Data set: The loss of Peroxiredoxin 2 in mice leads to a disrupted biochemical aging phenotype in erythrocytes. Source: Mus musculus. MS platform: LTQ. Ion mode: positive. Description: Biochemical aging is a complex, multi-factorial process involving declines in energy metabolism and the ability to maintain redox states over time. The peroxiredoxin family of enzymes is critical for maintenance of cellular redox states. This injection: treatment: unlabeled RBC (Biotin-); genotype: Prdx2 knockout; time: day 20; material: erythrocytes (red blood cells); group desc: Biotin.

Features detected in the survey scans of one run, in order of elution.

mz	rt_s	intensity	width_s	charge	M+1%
786.6	306	3.4e4	6	-	-
825.5	306	2.9e4	2	-	-
528.2	306	2.6e4	6	-	-
414.4	306	2.3e4	3	-	-
415.3	306	1.9e4	7	-	-
587.2	306	1.8e4	5	-	-
517.1	306	1.8e4	2	-	-
773.8	306	1.4e4	3	-	-
514.3	306	1.3e4	7	-	-
785.3	306	1.2e4	2	-	-
593.6	306	1.0e4	3	-	-
515.1	306	9.6e3	2	-	-
833.8	306	4.1e4	3	-	-
854.3	306	4.0e4	4	-	-
771.6	306	3.8e4	3	-	-
129.1	306	3.8e4	22	-	-
240.1	306	3.0e4	12	-	-
558.3	306	3.0e4	3	-	-
275.2	306	2.8e4	6	-	-
861.9	306	2.4e4	3	-	-
118.2	306	1.5e4	10	-	-
628.3	306	1.3e4	8	-	-
227.2	307	3.6e4	6	-	-
563.5	307	2.8e4	2	-	-
570.3	307	1.8e4	4	-	-
468.0	307	1.8e4	5	-	-
572.4	307	1.7e4	7	-	-
519.2	307	1.7e4	6	-	-
575.4	307	1.4e4	2	-	-
806.6	307	1.3e4	2	-	-
273.1	307	4.7e4	4	-	-
860.1	307	4.7e4	2	-	-
329.2	307	4.6e4	12	-	-
310.1	307	3.8e4	2	-	-
416.2	307	3.4e4	2	-	-
440.2	307	2.9e4	10	-	-
998.6	307	2.6e4	4	-	-
450.2	307	2.1e4	4	-	-
422.2	307	2.1e4	4	-	-
393.2	307	2.0e4	5	-	-
905.7	307	1.7e4	3	-	-
667.0	307	1.6e4	5	-	-
138.2	307	1.4e4	7	-	-
888.4	307	1.3e4	7	-	-
137.1	307	1.2e4	13	-	-
524.1	307	1.0e4	4	-	-
358.4	307	4.2e4	2	-	-
813.4	307	4.2e4	7	-	-
484.2	307	3.8e4	4	-	-
844.6	307	3.8e4	5	-	-
853.6	307	3.5e4	9	-	-
312.2	307	3.1e4	4	-	-
307.2	307	2.8e4	10	-	-
392.2	307	2.8e4	6	-	-
796.1	307	2.5e4	2	-	-
829.7	307	2.3e4	5	-	-
386.3	307	2.0e4	11	-	-
477.2	307	1.8e4	3	-	-
547.5	307	1.8e4	3	-	-
451.1	307	1.6e4	11	-	-
707.5	307	1.5e4	3	-	-
471.2	307	1.1e4	2	-	-
399.3	308	6.0e4	3	-	-
859.0	308	4.8e4	3	-	-
658.3	308	2.7e4	5	1	60
890.4	308	2.2e4	2	-	-
903.9	308	1.8e4	3	-	-
131.2	308	1.6e4	18	-	-
128.3	308	1.5e4	17	-	-
657.3	308	1.5e4	4	-	-
483.2	308	1.5e4	7	-	-
540.4	308	1.4e4	6	-	-
508.7	308	1.1e4	4	-	-
725.5	308	1.0e4	3	-	-
511.8	308	5.9e4	2	-	-
430.3	308	3.9e4	3	-	-
304.1	308	3.5e4	2	-	-
400.2	308	3.2e4	4	-	-
296.2	308	3.1e4	3	-	-
663.3	308	2.5e4	3	-	-
242.2	308	2.2e4	6	-	-
809.6	308	1.6e4	4	-	-
618.3	308	1.6e4	3	-	-
674.7	308	1.5e4	4	-	-
689.4	308	1.4e4	3	-	-
525.2	308	1.3e4	3	-	-
767.3	308	1.2e4	6	-	-
623.6	308	1.0e4	6	-	-
782.4	308	8.6e3	2	-	-
910.5	309	5.3e4	2	-	-
258.1	309	5.2e4	5	-	-
477.7	309	5.1e4	2	-	-
784.3	309	4.1e4	2	-	-
272.1	309	4.1e4	5	-	-
306.1	309	4.0e4	4	-	-
436.7	309	3.4e4	2	-	-
314.2	309	3.1e4	7	-	-
505.3	309	3.0e4	2	-	-
333.3	309	3.0e4	5	-	-
780.2	309	2.9e4	2	-	-
778.2	309	2.8e4	3	1	74
221.2	309	2.7e4	3	-	-
407.5	309	2.7e4	7	-	-
656.6	309	2.7e4	4	-	-
464.2	309	2.6e4	4	-	-
619.4	309	2.6e4	6	-	-
614.3	309	2.2e4	4	-	-
449.9	309	2.1e4	6	-	-
906.3	309	2.1e4	3	-	-
406.4	309	2.0e4	4	-	-
680.6	309	2.0e4	2	-	-
456.2	309	1.6e4	17	-	-
490.3	309	1.5e4	4	-	-
600.4	309	1.1e4	4	-	-
461.6	309	1.0e4	4	-	-
565.4	309	8.7e3	4	-	-
405.1	309	4.1e4	2	-	-
684.5	309	4.1e4	3	1	34
413.2	309	3.7e4	4	-	-
364.1	309	3.0e4	2	-	-
748.5	309	2.6e4	2	-	-
303.3	309	2.5e4	2	-	-
730.4	309	2.4e4	3	-	-
826.6	309	2.1e4	4	-	-
943.7	309	1.8e4	3	-	-
370.3	309	1.8e4	1	-	-
495.3	309	1.6e4	9	-	-
736.3	309	1.5e4	2	-	-
493.3	309	1.4e4	3	-	-
644.2	309	1.4e4	3	-	-
754.5	309	1.4e4	2	-	-
611.0	309	1.3e4	2	-	-
507.5	309	1.2e4	5	-	-
387.3	309	6.3e4	2	-	-
668.9	309	5.0e4	3	-	-
409.3	309	4.9e4	2	-	-
616.1	309	4.4e4	3	-	-
344.1	309	2.8e4	11	-	-
480.0	309	2.2e4	3	1	38
451.9	309	1.4e4	2	-	-
639.0	309	1.4e4	5	-	-
698.0	309	9.5e3	2	-	-
694.9	310	6.4e4	2	-	-
243.2	310	5.8e4	2	-	-
319.3	310	5.1e4	2	-	-
536.1	310	4.8e4	2	-	-
292.1	310	4.7e4	3	-	-
511.3	310	4.3e4	2	1	42
320.2	310	4.0e4	2	-	-
331.2	310	3.1e4	5	-	-
328.2	310	3.0e4	2	-	-
504.3	310	2.6e4	4	-	-
987.3	310	2.6e4	5	-	-
404.3	310	2.3e4	3	-	-
703.1	310	2.2e4	3	-	-
693.5	310	2.0e4	2	-	-
513.9	310	2.0e4	5	1	46
340.2	310	1.9e4	4	-	-
804.5	310	1.8e4	4	-	-
577.4	310	1.6e4	4	-	-
576.3	310	1.5e4	4	-	-
270.1	310	4.4e4	2	-	-
287.4	310	3.9e4	3	-	-
701.6	310	3.4e4	3	1	58
783.3	310	3.2e4	3	-	-
621.5	310	3.1e4	3	-	-
478.9	310	2.6e4	4	-	-
289.2	310	2.6e4	14	-	-
482.0	310	2.3e4	2	-	-
437.9	310	1.5e4	2	-	-
467.2	310	1.3e4	6	-	-
398.2	310	4.6e4	2	-	-
334.1	310	4.2e4	4	-	-
350.3	310	3.1e4	2	-	-
816.6	310	1.4e4	4	-	-
497.2	310	1.2e4	3	-	-
472.3	311	6.3e4	2	1	29
336.1	311	5.0e4	5	-	-
664.5	311	1.7e4	5	-	-
162.2	311	1.1e4	2	-	-
368.3	311	6.1e4	5	-	-
477.4	311	6.1e4	2	-	-
410.1	311	4.6e4	13	-	-
315.1	311	2.9e4	8	-	-
777.8	311	2.1e4	4	-	-
733.5	311	1.2e4	4	-	-
489.4	312	3.1e4	4	-	-
494.3	312	3.0e4	2	-	-
465.3	312	3.0e4	2	-	-
840.2	312	2.5e4	2	-	-
163.2	312	2.0e4	5	-	-
606.7	312	1.8e4	2	-	-
132.1	312	1.3e4	2	-	-
713.1	312	1.0e4	3	-	-
105.1	312	8.5e3	5	-	-
740.1	312	6.0e4	2	-	-
644.6	312	6.0e4	2	-	-
837.5	312	4.2e4	4	-	-
178.2	312	3.7e4	2	-	-
902.3	312	3.6e4	2	-	-
379.1	312	3.6e4	2	-	-
994.2	312	2.9e4	3	-	-
663.5	312	2.7e4	2	-	-
466.1	312	2.6e4	4	-	-
488.4	312	2.4e4	3	-	-
724.0	312	2.4e4	4	-	-
460.1	312	2.3e4	2	-	-
676.2	312	2.2e4	6	-	-
467.1	312	2.1e4	3	-	-
540.1	312	2.1e4	5	-	-
751.5	312	1.5e4	2	-	-
196.1	312	3.4e4	20	-	-
652.6	312	2.6e4	2	-	-
776.3	312	2.1e4	3	-	-
502.2	312	1.8e4	5	-	-
487.3	312	1.8e4	3	-	-
517.3	312	1.7e4	2	-	-
773.3	312	1.4e4	2	-	-
756.6	312	1.2e4	3	-	-
769.5	312	1.2e4	4	-	-
778.8	313	1.7e4	2	-	-
116.2	313	1.4e4	3	-	-
235.2	313	4.1e4	5	-	-
808.5	313	2.0e4	6	-	-
188.1	313	1.9e4	5	-	-
721.1	313	1.8e4	3	-	-
804.1	313	1.7e4	2	-	-
608.2	313	1.4e4	5	-	-
574.2	313	1.4e4	2	-	-
741.8	313	1.3e4	4	-	-
728.5	313	1.2e4	3	-	-
408.3	314	4.9e4	4	-	-
805.0	314	2.4e4	3	-	-
832.2	314	2.2e4	4	-	-
679.3	314	1.8e4	4	-	-
499.2	314	1.4e4	3	-	-
677.6	314	1.2e4	2	-	-
410.3	314	6.3e4	3	-	-
963.1	314	5.6e4	6	-	-
760.1	314	3.5e4	4	-	-
124.2	314	2.9e4	24	-	-
788.9	314	2.6e4	4	-	-
614.4	314	2.3e4	5	-	-
999.8	314	1.5e4	3	-	-
638.2	314	1.4e4	7	-	-
447.2	314	1.4e4	4	-	-
795.7	314	1.1e4	2	-	-
538.3	314	8.9e3	2	-	-
243.2	314	5.6e4	2	-	-
345.1	314	5.2e4	2	-	-
963.5	314	5.2e4	9	-	-
412.3	314	5.1e4	6	-	-
292.1	314	4.5e4	2	-	-
259.2	314	4.0e4	5	-	-
242.2	314	3.2e4	11	-	-
586.4	314	3.0e4	2	-	-
780.5	314	2.2e4	4	-	-
372.2	314	1.9e4	7	-	-
237.2	314	1.9e4	5	-	-
770.8	314	1.7e4	5	-	-
622.3	314	1.5e4	5	-	-
649.7	314	1.5e4	4	-	-
738.4	314	1.4e4	3	-	-
282.3	314	1.3e4	5	-	-
179.2	314	1.3e4	6	-	-
755.4	314	8.8e3	3	-	-
971.1	315	4.6e4	4	-	-
767.5	315	3.2e4	4	-	-
807.0	315	3.0e4	4	-	-
393.2	315	2.7e4	20	-	-
526.1	315	2.6e4	4	1	37
709.5	315	2.2e4	2	-	-
233.3	315	1.9e4	4	-	-
823.1	315	1.8e4	4	-	-
481.2	315	1.7e4	3	-	-
214.2	315	1.7e4	6	-	-
568.1	315	1.4e4	3	-	-
192.2	315	1.3e4	9	-	-
529.4	315	1.2e4	4	-	-
555.4	315	1.2e4	3	-	-
370.3	315	1.2e4	5	-	-
588.3	315	9.0e3	5	-	-
874.1	315	8.4e3	2	-	-
589.9	315	5.3e4	2	-	-
310.2	315	3.5e4	3	-	-
334.2	315	3.3e4	2	-	-
942.9	315	3.2e4	3	-	-
365.2	315	3.1e4	2	-	-
533.4	315	2.2e4	19	-	-
306.2	315	2.0e4	4	-	-
788.2	315	1.9e4	4	-	-
787.4	315	1.8e4	2	-	-
636.9	315	1.7e4	2	-	-
516.0	315	1.6e4	3	-	-
662.4	315	1.6e4	4	-	-
514.1	315	1.5e4	2	-	-
776.5	315	1.5e4	3	-	-
548.3	315	1.5e4	4	-	-
518.2	315	1.3e4	6	-	-
158.2	315	1.3e4	4	-	-
615.7	315	1.2e4	4	-	-
545.0	315	1.1e4	3	-	-
660.4	315	1.0e4	6	-	-
115.1	315	9.5e3	4	-	-
839.0	316	5.0e4	5	-	-
828.5	316	3.8e4	2	-	-
805.3	316	2.8e4	2	-	-
876.1	316	2.4e4	14	-	-
786.4	316	1.9e4	6	-	-
444.2	316	1.8e4	2	-	-
644.8	316	1.4e4	2	-	-
904.0	316	1.4e4	4	-	-
596.4	316	1.3e4	5	-	-
569.0	316	1.1e4	3	-	-
569.9	316	1.1e4	3	-	-
437.7	316	5.8e4	5	-	-
272.1	316	5.5e4	4	-	-
867.0	316	3.8e4	4	1	73
572.0	316	2.1e4	6	-	-
585.3	316	1.6e4	4	-	-
655.1	316	1.2e4	4	-	-
482.0	316	6.2e4	5	-	-
746.2	316	4.6e4	3	-	-
267.2	316	4.3e4	3	-	-
831.2	316	4.0e4	7	-	-
747.6	316	3.2e4	5	-	-
866.3	316	2.7e4	5	-	-
759.2	316	1.8e4	3	-	-
617.5	316	1.7e4	7	-	-
705.2	316	1.6e4	4	-	-
800.7	316	1.5e4	4	-	-
842.5	316	1.5e4	5	-	-
689.2	316	1.4e4	6	1	71
557.5	316	1.3e4	10	-	-
710.3	316	1.2e4	3	-	-
584.3	316	8.8e3	5	-	-
438.5	317	6.0e4	5	-	-
751.3	317	5.5e4	4	-	-
286.1	317	4.8e4	5	-	-
722.4	317	3.8e4	2	-	-
641.3	317	3.1e4	2	-	-
878.4	317	2.4e4	3	-	-
760.6	317	1.9e4	8	-	-
170.2	317	1.7e4	7	-	-
546.5	317	1.7e4	4	-	-
872.2	317	1.3e4	3	-	-
576.0	317	1.3e4	3	-	-
535.5	317	1.2e4	4	-	-
227.1	317	6.6e4	5	-	-
407.9	317	4.9e4	5	-	-
971.5	317	3.6e4	2	-	-
851.8	317	3.5e4	5	-	-
713.3	317	3.1e4	4	-	-
694.4	317	2.3e4	4	-	-
879.3	317	2.2e4	4	-	-
155.1	317	2.1e4	8	-	-
758.0	317	2.1e4	3	-	-
692.1	317	1.9e4	5	-	-
460.2	317	1.9e4	5	-	-
696.5	317	1.2e4	7	-	-
870.3	317	1.2e4	2	-	-
869.3	317	1.1e4	3	-	-
288.1	318	5.2e4	10	-	-
832.2	318	3.9e4	5	-	-
714.4	318	3.5e4	2	-	-
874.5	318	3.3e4	4	1	84
825.9	318	3.2e4	6	-	-
519.4	318	3.0e4	6	-	-
840.0	318	2.5e4	5	-	-
578.8	318	2.4e4	2	-	-
228.2	318	2.3e4	9	-	-
767.2	318	2.0e4	12	-	-
610.1	318	1.6e4	3	-	-
775.2	318	1.5e4	6	-	-
743.3	318	1.5e4	5	-	-
127.2	318	1.2e4	10	-	-
574.1	318	1.1e4	3	-	-
718.5	318	5.9e4	4	1	59
271.2	318	3.9e4	11	-	-
798.6	318	3.8e4	6	-	-
796.7	318	3.8e4	3	1	62
698.4	318	3.2e4	3	-	-
754.5	318	3.0e4	7	-	-
722.8	318	3.0e4	5	-	-
748.8	318	2.8e4	6	-	-
721.6	318	2.7e4	4	-	-
451.1	318	2.6e4	5	-	-
312.5	318	2.5e4	3	-	-
717.0	318	2.5e4	2	-	-
607.8	318	2.4e4	4	-	-
824.3	318	2.4e4	3	-	-
249.2	318	2.3e4	12	-	-
483.0	318	2.3e4	8	-	-
826.4	318	2.2e4	4	-	-
850.0	318	2.1e4	4	-	-
873.3	318	2.0e4	5	-	-
581.3	318	1.9e4	3	-	-
634.6	318	1.6e4	9	-	-
573.3	318	1.4e4	5	-	-
898.5	318	1.3e4	2	-	-
